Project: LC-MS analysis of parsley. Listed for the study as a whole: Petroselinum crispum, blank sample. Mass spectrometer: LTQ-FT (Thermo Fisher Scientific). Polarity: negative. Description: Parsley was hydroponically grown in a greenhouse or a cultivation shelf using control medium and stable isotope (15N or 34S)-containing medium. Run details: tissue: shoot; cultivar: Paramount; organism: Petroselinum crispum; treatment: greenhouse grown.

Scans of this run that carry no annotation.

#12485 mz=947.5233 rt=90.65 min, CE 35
MAIN PEAKS at m/z 929.137,882.935,864.233,919.401,907.370,900.708,884.997,796.511,825.892,872.532.
OTHER PEAKS at m/z 861.294,915.509,755.490,881.261,417.335,820.929,903.194.

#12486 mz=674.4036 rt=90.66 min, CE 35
MAIN PEAKS at m/z 279.327,215.146,476.410.
OTHER PEAKS at m/z 629.962,655.909,628.179,655.037,665.260,394.238,593.660,412.292,458.491.

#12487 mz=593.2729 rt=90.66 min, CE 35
MAIN PEAKS at m/z 315.198,575.397,299.173,240.884,549.297,577.330.
OTHER PEAKS at m/z 222.991,277.254,533.265,473.318,333.143,531.697,431.433,519.200,463.566,553.682,355.013,557.303,569.818,524.937,505.207,547.047.

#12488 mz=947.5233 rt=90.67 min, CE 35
MAIN PEAKS at m/z 929.722,502.123,930.328,411.952,447.939,710.052,901.427,341.890,793.554,863.752.
OTHER PEAKS at m/z 479.547,591.582,564.400,902.291.

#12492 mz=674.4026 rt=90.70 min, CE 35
MAIN PEAKS at m/z 279.310,215.095.
OTHER PEAKS at m/z 476.268,655.042,412.257,638.174,614.177,513.930,628.331,606.197,394.315.

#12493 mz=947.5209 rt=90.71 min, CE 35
MAIN PEAKS at m/z 902.109,670.660,784.303,569.274,783.323,912.828,888.989,881.877,930.710.
OTHER PEAKS at m/z 904.379,884.363,729.702,934.182,798.644,787.554.

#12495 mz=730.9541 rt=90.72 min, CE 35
MAIN PEAKS at m/z 330.872,712.038,713.007,683.976,643.325,631.296,468.818,479.294,281.047,431.088,644.279,652.640,713.839,334.344,694.289,218.948.
OTHER PEAKS at m/z 659.732,685.058,531.312,606.255,518.900,327.377,703.275,467.715,589.316,656.371,687.555,670.554,477.188,671.762,476.425,532.361,573.276,613.392,394.099,598.245.

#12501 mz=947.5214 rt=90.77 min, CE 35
MAIN PEAKS at m/z 880.829,918.270,906.263,887.944,885.918,916.773,798.498,686.328,892.133.
OTHER PEAKS at m/z 410.464,594.229,912.472,782.642,767.703.

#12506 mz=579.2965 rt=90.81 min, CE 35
MAIN PEAKS at m/z 433.329.
OTHER PEAKS at m/z 561.484,535.317,517.513,415.219,492.923.

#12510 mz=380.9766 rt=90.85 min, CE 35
MAIN PEAKS at m/z 337.352,319.170,362.225,335.284,168.976,181.045.
OTHER PEAKS at m/z 293.320,231.013,349.368,321.174,323.200,266.929,365.411,361.324,118.856,248.969,333.400,268.973,123.150,320.228,366.751,345.356,265.306,271.133,239.048.

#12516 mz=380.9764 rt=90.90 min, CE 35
MAIN PEAKS at m/z 363.394,337.335,319.186,362.213,168.984,230.949,119.037,321.304.
OTHER PEAKS at m/z 338.290,335.317,252.963,292.341,366.250,320.148,123.003,297.186,267.071,217.134,293.202,153.084,331.159,355.389,220.912,250.081,291.139.

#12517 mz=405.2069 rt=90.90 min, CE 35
MAIN PEAKS at m/z 387.428,361.358,349.210,388.320,299.163,377.240.
OTHER PEAKS at m/z 333.222,163.065,389.298,289.169,119.113,304.224,144.994,311.221,347.330,303.084,359.263,305.076,335.034,291.106,362.250,259.052,307.220,345.127,237.164,331.155,363.124,199.033,308.850,290.192,245.185,318.071,323.205,376.296,263.192,327.366.

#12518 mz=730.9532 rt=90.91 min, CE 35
MAIN PEAKS at m/z 687.249,683.944,431.146,671.517,712.666,517.626,676.017,685.020,713.838,375.038,515.216,666.256,381.139,575.163,269.021,537.128,418.862,331.122,697.386,490.510,658.159.
OTHER PEAKS at m/z 695.331,295.212,672.386,567.021,531.050,493.218,397.229,281.238,569.254,711.034,481.150,495.498,616.619,366.919,703.469.

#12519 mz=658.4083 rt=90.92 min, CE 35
MAIN PEAKS at m/z 277.317,201.199,474.355,640.096.
OTHER PEAKS at m/z 641.279,574.190,397.994,615.826,279.316,546.287,395.221,486.580,614.661,552.970,502.970,586.305,248.135,611.824,404.109,616.487,376.142,632.635,406.432.

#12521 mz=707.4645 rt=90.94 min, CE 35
MAIN PEAKS at m/z 279.248,277.223.
OTHER PEAKS at m/z 445.258,447.225,475.223,663.100,457.145.

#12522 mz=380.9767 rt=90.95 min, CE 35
MAIN PEAKS at m/z 363.414,337.373,313.139,169.037.
OTHER PEAKS at m/z 181.073,199.090,319.387,352.984,316.210,297.295,339.386,292.054,349.339,219.042,331.074,154.838,335.347,119.151,230.991,271.294,322.976,318.087,295.779,320.947,361.034,139.128,233.949,204.893.

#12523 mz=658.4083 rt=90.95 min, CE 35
MAIN PEAKS at m/z 201.121,277.226,640.549.
OTHER PEAKS at m/z 279.349,641.210,474.306,639.508,611.989,626.514,369.226,553.344,614.463,374.321,402.812,595.444,613.728,543.830,650.919,555.436,574.307.

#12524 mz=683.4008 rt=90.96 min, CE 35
MAIN PEAKS at m/z 277.338,251.297,449.298,639.297,255.131.
OTHER PEAKS at m/z 665.261,447.421,431.234,253.271,423.421,635.424,409.216,636.764,647.753,405.146,511.372,668.652,663.051,279.152,583.332,654.920,235.173,632.415,618.971,520.861,493.217,355.418,509.566,605.190,640.375.

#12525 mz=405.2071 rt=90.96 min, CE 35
MAIN PEAKS at m/z 387.238,361.310,349.427,163.165.
OTHER PEAKS at m/z 299.273,145.025,289.233,389.295,376.256,377.322,363.069,335.297,290.038,333.140,307.177,347.186,311.181,305.367,251.184,119.046,343.266,275.093,233.229,388.104,337.199,303.221,327.365,249.159,291.231,292.347,317.349.

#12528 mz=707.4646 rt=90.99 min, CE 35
MAIN PEAKS at m/z 279.289,277.276.
OTHER PEAKS at m/z 445.224,447.308,475.364,646.738,689.223,457.193,663.566.

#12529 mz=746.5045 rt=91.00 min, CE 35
MAIN PEAKS at m/z 279.190,255.310,280.234,415.230,509.198,682.076.
OTHER PEAKS at m/z 507.492,508.272,699.820,510.290,731.555,277.207,728.424,489.329,483.505,708.455,484.380,490.459,457.170.

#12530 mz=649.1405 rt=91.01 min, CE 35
MAIN PEAKS at m/z 605.209.
OTHER PEAKS at m/z 631.529,630.435,602.420,591.592,564.803,613.518,603.452,628.919,604.261.

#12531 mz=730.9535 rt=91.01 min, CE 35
MAIN PEAKS at m/z 712.218,713.390,686.263,531.128,281.225,659.518,676.465,445.219,268.934,280.314,687.769,419.029,405.390,369.270,295.229,342.311,684.681,695.695,312.390,431.053,633.413,381.079,493.790,650.391.
OTHER PEAKS at m/z 539.800,372.349,532.600,630.340,666.474,626.185,610.538,319.005,399.421,279.045,714.378,700.957.

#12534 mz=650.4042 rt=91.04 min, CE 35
MAIN PEAKS at m/z 215.137,255.317,452.266,606.021.
OTHER PEAKS at m/z 631.236,632.245,394.210,603.614.

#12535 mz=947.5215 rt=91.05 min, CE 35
MAIN PEAKS at m/z 268.151,888.401,801.261,926.704,698.014,886.704,843.200,613.447,809.463,930.153,782.883,928.766,774.755.
OTHER PEAKS at m/z 355.247,873.487,507.657.

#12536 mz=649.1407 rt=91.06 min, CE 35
MAIN PEAKS at m/z 605.270.
OTHER PEAKS at m/z 631.476,603.499.

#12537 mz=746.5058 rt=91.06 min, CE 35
MAIN PEAKS at m/z 279.232,255.259,280.342,509.141,681.965.
OTHER PEAKS at m/z 508.231,489.382,490.395,510.226,416.359,681.117,391.204,507.135,516.318,415.051,483.364,618.081,726.225,614.688.

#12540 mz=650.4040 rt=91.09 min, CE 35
MAIN PEAKS at m/z 215.183,255.229.
OTHER PEAKS at m/z 606.435,452.334,605.744,394.112,631.673.

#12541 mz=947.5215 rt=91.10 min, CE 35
MAIN PEAKS at m/z 830.975,606.306,881.256,886.631,859.342,789.734,929.925,770.031,929.282,656.094,885.660,779.891,819.340.
OTHER PEAKS at m/z 926.889,833.735,731.996,417.384,911.669,801.500.

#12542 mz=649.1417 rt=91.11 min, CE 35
MAIN PEAKS at m/z 605.193.
OTHER PEAKS at m/z 613.044,560.325,631.066,617.427,603.539.

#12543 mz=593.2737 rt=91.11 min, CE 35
MAIN PEAKS at m/z 315.056,299.147,241.002,575.460,548.910,577.529,223.072,277.221,549.788.
OTHER PEAKS at m/z 547.424,531.595,284.133,508.984,557.405,503.181,445.159,535.661,539.688,521.564,563.125,317.281,353.167,231.120,473.370,421.455,513.348,550.606,287.321,433.156,493.323,365.320,565.135,281.171,519.867,398.358.

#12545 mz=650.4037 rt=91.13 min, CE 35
MAIN PEAKS at m/z 215.117,452.394,606.217.
OTHER PEAKS at m/z 631.562,394.332,632.313.

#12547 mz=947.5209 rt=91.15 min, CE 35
MAIN PEAKS at m/z 617.202,929.711,779.317,703.991,447.051,911.542,927.135,801.797,928.561.
OTHER PEAKS at m/z 881.010,661.294,495.539,722.566,698.085,710.949,647.756,699.266,481.303.

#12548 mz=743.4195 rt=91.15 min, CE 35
MAIN PEAKS at m/z 507.360.
OTHER PEAKS at m/z 279.299,255.189,277.307.

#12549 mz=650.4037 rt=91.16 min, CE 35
MAIN PEAKS at m/z 215.154,216.157,453.481,631.075,633.116,604.979,607.258.
OTHER PEAKS at m/z 452.299,605.653,615.271,633.882,608.070,606.559,591.108,591.747,615.968,577.819,533.453,561.036,589.728,395.424,582.019,628.178,459.123,575.594,412.692,635.338,552.427,523.345,479.180.

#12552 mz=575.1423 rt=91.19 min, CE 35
MAIN PEAKS at m/z 531.026.
OTHER PEAKS at m/z 501.137,519.145.

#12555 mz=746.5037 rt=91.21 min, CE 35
MAIN PEAKS at m/z 279.280,255.202,280.346.
OTHER PEAKS at m/z 682.070,256.235,507.452,416.344,415.185,509.542,483.411,510.435,700.288,489.282,730.967,484.281,490.539,729.068,466.263,508.384,667.088,701.004,600.199,465.284,514.315,726.113,678.396.

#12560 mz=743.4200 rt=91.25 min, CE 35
MAIN PEAKS at m/z 507.355.
OTHER PEAKS at m/z 279.262,277.229,665.175,505.318,412.284,413.389.

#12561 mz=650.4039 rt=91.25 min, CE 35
MAIN PEAKS at m/z 215.243,256.258,591.825,255.201,453.348,633.647,607.258.
OTHER PEAKS at m/z 593.300,216.262,452.264,630.931,632.509,412.324,589.261,565.140,597.396,434.264,577.011,609.549,604.623,521.571,350.954,443.094,561.439,590.863,559.377.

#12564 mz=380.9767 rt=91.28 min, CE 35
MAIN PEAKS at m/z 363.255,362.213,336.725,321.328,335.211,353.325.
OTHER PEAKS at m/z 319.389,360.853,249.088,230.836,252.303,267.193,365.076,312.789,352.282,314.917,318.204,153.042,123.018,257.271,323.221,289.360,195.226,280.977,309.281,187.203,168.899.
